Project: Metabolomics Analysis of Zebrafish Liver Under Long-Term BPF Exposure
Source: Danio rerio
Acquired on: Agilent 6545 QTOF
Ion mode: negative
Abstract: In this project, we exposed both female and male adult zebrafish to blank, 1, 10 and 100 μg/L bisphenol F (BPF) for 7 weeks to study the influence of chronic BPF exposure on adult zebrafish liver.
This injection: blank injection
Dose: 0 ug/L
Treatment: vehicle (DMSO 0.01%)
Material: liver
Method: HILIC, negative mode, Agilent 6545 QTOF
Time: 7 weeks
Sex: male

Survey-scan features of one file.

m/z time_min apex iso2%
773.5 0.94 9.2e2 -
590.4 0.94 8.3e2 -
777.6 0.94 7.1e2 -
279.2 0.94 6.3e2 -
778.6 0.94 5.9e2 -
749.6 0.94 5.2e2 -
283.3 0.96 3.5e4 -
321.2 0.96 3.9e3 -
297.2 0.96 2.7e3 -
434.2 0.96 2.2e3 -
388.2 0.96 1.3e3 -
408.2 0.96 9.0e2 -
390.3 0.96 7.0e2 -
719.5 0.96 6.6e2 -
591.4 0.96 6.0e2 -
277.2 0.96 4.8e2 -
291.2 0.96 4.3e2 -
327.2 0.97 7.5e4 5
605.4 0.97 9.0e3 7
362.2 0.97 8.2e3 4
229.1 0.97 1.1e3 -
386.2 0.97 1.0e3 -
524.3 0.97 8.5e2 -
370.0 0.97 8.4e2 -
269.2 0.97 7.6e2 -
349.3 0.97 6.2e2 -
307.3 0.97 5.8e2 -
354.2 0.97 4.5e2 -
261.2 0.97 4.5e2 -
249.0 0.99 4.6e4 -
284.3 0.99 3.2e4 -
834.5 0.99 1.3e4 16
301.2 0.99 7.3e3 -
806.5 0.99 7.0e3 20
303.2 0.99 3.1e3 -
909.5 0.99 2.1e3 -
309.3 0.99 1.8e3 -
907.5 0.99 1.7e3 -
911.6 0.99 1.3e3 -
305.2 0.99 1.2e3 -
